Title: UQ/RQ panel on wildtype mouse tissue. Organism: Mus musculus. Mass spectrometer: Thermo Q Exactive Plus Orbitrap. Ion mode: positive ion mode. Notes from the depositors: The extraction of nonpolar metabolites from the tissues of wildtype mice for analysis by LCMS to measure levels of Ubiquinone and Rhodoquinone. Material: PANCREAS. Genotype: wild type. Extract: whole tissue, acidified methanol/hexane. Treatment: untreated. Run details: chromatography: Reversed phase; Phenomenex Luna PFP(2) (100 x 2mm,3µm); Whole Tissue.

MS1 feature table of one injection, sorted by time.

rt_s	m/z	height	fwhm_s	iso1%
603	619.308	1.6e4	2	-
603	740.625	3.3e4	4	-
603	870.456	1.6e4	3	-
603	775.531	2.6e4	7	-
603	851.482	1.6e4	5	-
603	891.469	1.5e4	7	-
603	824.442	2.5e4	3	63
603	852.573	2.2e4	1	-
604	891.637	3.3e4	2	-
604	850.488	3.7e4	1	-
604	800.459	2.3e4	2	-
604	875.502	2.0e4	3	-
604	947.503	2.3e4	3	-
604	899.499	1.7e4	10	-
604	901.542	1.6e4	4	-
604	630.637	2.8e4	1	-
604	924.504	1.7e4	3	-
604	898.497	1.9e4	2	-
604	848.472	2.6e4	1	-
605	850.469	3.3e4	5	-
605	864.427	3.1e4	7	-
605	939.473	2.1e4	13	-
605	866.463	1.8e4	3	-
605	900.544	1.6e4	3	-
605	880.445	1.6e4	5	-
605	923.500	2.9e4	5	-
605	846.476	1.8e4	2	-
605	835.500	1.6e4	1	-
605	865.450	1.5e4	5	-
605	692.522	4.6e4	47	-
605	778.586	2.3e4	1	-
605	764.234	2.5e4	16	-
605	852.554	1.8e4	2	-
605	846.620	1.9e4	30	-
605	943.484	2.7e4	5	-
605	726.533	2.3e4	3	-
605	854.427	2.2e4	1	-
605	822.443	1.8e4	3	-
606	819.593	2.6e4	24	-
606	913.453	1.6e4	5	-
606	945.486	1.5e4	1	-
606	907.521	4.1e4	13	-
606	928.582	2.1e4	21	-
606	874.487	2.6e4	3	-
606	846.465	2.2e4	10	-
606	818.442	2.5e4	6	-
606	819.585	2.3e4	4	-
606	779.470	1.7e4	5	-
606	844.450	2.9e4	4	-
606	607.509	2.0e4	2	-
606	927.517	1.6e4	7	-
607	821.435	1.8e4	3	-
607	852.553	1.6e4	1	-
607	848.456	3.6e4	13	61
607	841.444	1.7e4	14	-
607	845.475	1.6e4	5	-
607	835.603	3.1e4	2	-
607	854.401	2.4e4	3	-
607	843.666	1.5e4	7	67
607	881.511	3.4e4	1	-
607	856.428	1.7e4	5	-
607	798.580	1.6e4	2	-
608	944.488	1.9e4	2	-
608	852.551	1.7e4	8	-
608	820.452	1.7e4	2	-
608	839.563	2.3e4	9	-
608	862.549	2.1e4	3	-
608	847.466	1.8e4	19	-
608	874.476	2.1e4	1	-
608	790.239	1.5e4	11	-
608	900.544	1.6e4	1	-
609	844.463	2.1e4	16	-
609	908.535	1.7e4	3	-
609	711.516	1.9e4	13	-
609	854.423	1.9e4	6	-
609	800.639	2.1e4	2	-
609	842.684	2.4e4	2	-
609	908.529	2.0e4	7	-
610	803.463	2.2e4	3	-
610	850.477	2.0e4	2	-
610	820.452	1.9e4	7	-
610	830.422	1.8e4	8	-
610	883.528	3.1e4	8	-
610	828.508	3.0e4	2	-
610	705.580	2.7e4	10	-
610	801.692	2.4e4	2	-
610	926.519	2.2e4	34	-
610	912.559	1.7e4	2	-
611	966.470	1.7e4	3	-
611	874.498	1.7e4	1	-
611	862.548	1.9e4	4	-
611	779.574	1.7e4	1	-
611	798.581	1.7e4	5	-
611	835.624	4.8e4	16	-
611	943.484	2.3e4	4	-
611	842.660	1.9e4	1	-
611	940.486	1.8e4	13	-
611	824.450	2.5e4	5	-
612	864.446	2.0e4	7	-
612	964.470	1.5e4	5	-
612	828.502	3.1e4	3	-
612	801.678	2.7e4	1	-
612	842.687	2.4e4	1	-
612	721.561	2.0e4	11	-
612	874.494	1.9e4	18	-
612	708.506	1.8e4	12	-
612	829.515	1.6e4	3	-
612	803.482	1.8e4	3	-
612	843.669	1.7e4	3	-
613	990.471	1.7e4	16	-
613	849.472	1.7e4	16	-
613	875.493	1.6e4	10	-
613	862.564	2.1e4	1	-
613	866.466	1.7e4	4	-
613	824.455	2.4e4	1	-
613	944.486	1.8e4	8	-
613	803.466	2.1e4	1	-
613	731.589	1.8e4	20	-
613	740.249	3.1e4	34	-
613	884.523	2.0e4	4	-
613	994.496	1.5e4	7	-
614	698.510	2.6e4	28	-
614	842.661	2.2e4	4	-
614	992.486	1.7e4	10	-
614	839.551	2.0e4	2	-
614	865.587	1.8e4	18	-
614	778.592	3.0e4	1	-
615	856.434	1.6e4	4	-
615	802.674	1.6e4	24	-
615	840.440	2.6e4	23	-
616	797.593	4.2e4	32	-
616	862.551	2.1e4	3	-
616	866.469	1.7e4	1	-
616	966.467	1.7e4	6	-
616	912.568	1.5e4	3	-
616	842.687	2.8e4	3	-
616	740.303	2.7e4	24	-
616	864.585	1.8e4	10	-
616	800.632	2.1e4	7	-
617	766.828	2.0e4	2	-
617	778.461	2.0e4	2	-
617	798.584	1.6e4	2	-
617	778.569	3.4e4	12	-
617	802.449	2.4e4	2	-
617	631.561	1.9e4	19	-
617	736.578	4.0e4	19	-
617	881.489	2.7e4	1	-
617	779.570	1.8e4	8	-
618	740.797	3.1e4	37	-
618	801.689	2.6e4	9	-
618	864.445	1.6e4	3	-
618	842.662	2.0e4	2	-
618	839.558	1.8e4	4	-
618	857.514	1.7e4	2	-
618	900.551	1.7e4	7	-
618	881.501	2.8e4	2	-
618	803.480	1.7e4	4	-
618	939.473	1.6e4	4	-
618	892.645	1.8e4	3	-
618	884.535	2.1e4	3	-
618	766.305	1.7e4	3	-
619	842.683	3.4e4	3	-
619	881.488	2.6e4	3	-
619	890.641	3.3e4	6	-
619	824.464	3.0e4	4	-
619	816.534	2.6e4	14	-
619	778.567	3.2e4	3	-
620	866.468	1.7e4	3	-
620	940.475	1.6e4	2	-
620	882.484	2.4e4	1	-
620	705.583	3.5e4	46	-
620	740.744	2.5e4	30	-
620	795.570	2.3e4	20	-
620	852.550	1.9e4	10	-
620	992.487	1.5e4	5	-
620	800.633	1.9e4	2	-
621	676.513	1.5e4	3	-
621	721.561	2.0e4	39	-
621	882.501	1.7e4	1	-
621	824.462	2.6e4	1	-
621	801.674	2.5e4	2	-
621	884.530	2.1e4	1	-
622	862.548	2.0e4	4	-
622	631.555	1.8e4	3	-
622	881.505	2.5e4	2	-
622	825.470	1.5e4	9	-
622	851.488	2.0e4	5	-
622	822.452	2.3e4	26	-
622	907.527	3.2e4	5	-
622	879.575	2.1e4	22	-
623	802.460	2.7e4	2	-
623	842.685	2.4e4	1	-
623	891.631	1.5e4	11	-
623	882.488	1.9e4	1	-
623	839.563	1.7e4	3	-
623	730.572	2.9e4	7	-
623	798.579	1.7e4	10	-
623	800.627	1.5e4	2	-
623	881.492	2.6e4	2	-
624	862.561	2.5e4	2	-
624	842.663	2.4e4	3	-
624	801.693	2.2e4	2	-
624	943.483	2.1e4	18	-
624	865.585	1.7e4	6	-
625	858.507	2.4e4	1	-
625	867.469	1.7e4	6	-
626	736.562	3.7e4	2	-
626	928.582	1.8e4	28	-
626	737.539	1.6e4	4	-
626	883.518	2.7e4	3	-
626	802.458	2.3e4	1	-
626	908.530	1.7e4	8	-
626	881.509	1.7e4	3	-
626	940.481	1.7e4	4	-
626	882.480	2.3e4	2	-
626	858.508	2.9e4	3	-
626	798.597	1.8e4	2	-
626	848.453	3.0e4	13	-
627	846.468	1.6e4	12	-
627	820.457	2.2e4	12	-
627	883.526	2.9e4	3	-
627	890.641	2.9e4	4	-
627	766.250	2.7e4	52	-
627	939.471	2.1e4	8	-
627	864.445	1.6e4	6	-
627	856.443	1.7e4	8	-
627	883.513	2.9e4	4	-
627	801.691	2.5e4	2	-
627	803.463	1.7e4	6	-
627	802.444	3.3e4	3	-
627	828.528	2.4e4	2	-
627	839.554	1.7e4	2	-
628	731.590	1.7e4	4	-
628	840.440	2.4e4	8	-
628	862.553	2.2e4	5	-
628	851.490	1.9e4	14	-
629	818.582	4.6e4	35	-
629	866.448	3.5e4	17	-
629	802.461	2.7e4	1	-
629	862.543	1.7e4	2	-
629	798.583	1.8e4	1	-
629	822.599	1.6e4	23	-
629	730.573	2.6e4	5	-
629	939.472	2.0e4	3	-
629	841.444	1.6e4	18	-
629	801.690	2.4e4	3	-
629	755.570	1.7e4	1	-
629	882.494	2.5e4	7	-
629	848.466	2.3e4	4	-
629	779.577	2.2e4	1	-
629	852.544	1.6e4	2	-
630	802.443	2.7e4	1	-
630	842.684	2.7e4	1	-
630	844.458	1.7e4	3	-
631	850.481	3.2e4	39	-
631	736.565	4.2e4	4	-
631	890.610	2.3e4	1	-
631	881.511	1.7e4	1	-
631	940.479	1.5e4	1	-
631	865.586	1.6e4	6	-
631	630.544	2.9e4	9	-
631	608.512	2.4e4	34	-
631	883.522	2.7e4	5	-
631	766.771	2.1e4	25	-
631	800.637	1.8e4	8	-
632	881.497	1.9e4	3	-
632	801.675	2.0e4	2	-
632	802.447	2.2e4	2	-
632	900.552	1.5e4	1	-
632	828.531	2.2e4	1	-
632	842.660	2.3e4	5	-
632	820.458	1.7e4	7	-
632	874.497	1.5e4	2	80
633	801.692	2.4e4	2	-
633	766.828	3.0e4	27	-
633	862.545	1.8e4	4	-
633	852.550	1.8e4	3	-
633	736.571	4.2e4	2	-
633	843.670	1.8e4	33	-
634	856.495	1.9e4	2	-
634	800.628	1.7e4	3	-
634	940.485	1.7e4	3	-
634	730.566	2.6e4	1	-
634	727.539	2.1e4	5	-
634	631.561	1.6e4	11	-
634	882.476	2.1e4	1	-
634	824.452	2.1e4	1	-
634	883.514	2.6e4	4	-
634	874.487	1.5e4	1	-
635	882.500	1.8e4	1	-
635	881.511	1.8e4	3	-
635	766.306	2.3e4	28	-
635	802.463	1.9e4	3	-
635	824.467	2.1e4	9	-
635	737.534	2.0e4	8	-
635	939.471	1.8e4	5	-
635	907.525	3.6e4	23	-
635	828.523	2.8e4	2	-
635	839.550	2.0e4	2	-
636	800.632	1.8e4	8	-
636	931.525	2.3e4	10	-
636	802.675	1.6e4	22	-
636	835.621	4.9e4	21	-
636	882.477	2.1e4	1	-
636	879.574	1.8e4	24	-
636	801.691	2.3e4	7	-
636	650.522	2.0e4	10	-
636	874.500	1.7e4	3	-
636	839.556	1.7e4	3	-
636	858.508	3.2e4	29	-
636	820.445	2.2e4	2	-
636	826.484	1.5e4	2	-
637	730.570	2.9e4	13	-
637	707.541	2.2e4	43	-
637	890.604	2.2e4	3	-
637	908.529	2.5e4	7	-
637	842.660	2.2e4	3	-
638	940.488	1.7e4	4	-
638	844.673	1.5e4	2	-
638	862.559	2.5e4	2	-
638	822.595	1.6e4	2	-
638	857.512	1.7e4	8	-
638	852.554	1.9e4	2	-
638	881.508	1.6e4	1	-
638	630.547	3.0e4	6	-
638	882.497	2.7e4	4	-
639	740.248	1.6e4	3	-
639	755.567	1.5e4	2	-
640	797.592	3.8e4	10	-
640	828.533	2.5e4	2	-
640	824.455	2.2e4	3	-
640	802.463	1.9e4	6	-
640	851.491	1.7e4	4	-
640	839.564	1.7e4	3	-
640	820.461	1.8e4	8	-
641	737.540	1.6e4	9	-
641	881.515	1.5e4	1	-
641	862.557	2.2e4	3	-
641	857.513	1.7e4	6	-
641	844.472	1.6e4	6	-
641	755.572	1.5e4	1	-
642	763.501	4.3e4	13	-
642	842.662	2.2e4	16	-
642	630.548	2.6e4	20	-
642	822.449	1.6e4	6	-
642	848.445	2.1e4	1	-
642	825.465	1.6e4	8	-
642	822.596	1.5e4	4	-
642	884.523	2.5e4	28	-
643	856.459	1.7e4	1	-
643	943.483	1.7e4	8	-
643	939.471	1.9e4	10	-
643	824.452	2.2e4	1	-
643	801.674	2.2e4	4	-
643	830.555	1.7e4	4	-
643	874.487	1.9e4	4	-
643	839.563	1.6e4	3	-
643	900.543	1.6e4	2	-
644	852.546	1.6e4	1	-
644	923.499	1.6e4	7	-
645	883.517	2.8e4	17	-
645	795.568	2.5e4	10	-
645	798.591	1.5e4	1	-
645	729.562	2.3e4	3	-
645	802.457	1.8e4	1	-
645	829.538	1.5e4	1	-
645	882.478	2.5e4	7	-
645	766.829	2.1e4	11	-
645	848.463	1.9e4	4	69
645	822.600	1.6e4	18	-
645	940.486	1.7e4	4	-
646	652.537	2.6e4	3	-
646	881.513	1.7e4	2	-
646	736.560	4.1e4	2	-
646	866.447	3.4e4	13	-
646	763.609	4.9e4	48	-
646	634.448	1.6e4	17	-
646	825.469	1.7e4	2	-
646	758.220	1.7e4	2	-
646	901.547	1.6e4	2	-
646	862.543	1.9e4	7	-
647	731.592	1.8e4	15	-
647	839.566	1.7e4	2	-
647	867.472	1.8e4	21	-
647	730.562	3.0e4	1	-
647	824.452	2.7e4	3	-
647	800.630	1.7e4	5	-
648	880.597	3.0e4	2	-
648	842.683	2.3e4	2	-
648	828.531	2.0e4	3	-
648	826.482	1.5e4	5	-
648	766.306	1.7e4	1	-
648	912.558	1.7e4	6	-
648	882.498	2.1e4	2	-
648	867.470	1.6e4	5	-
649	729.561	2.4e4	19	-
649	798.591	1.7e4	9	-
649	825.458	1.7e4	2	-
649	779.564	3.4e4	28	-
649	874.481	1.6e4	3	-
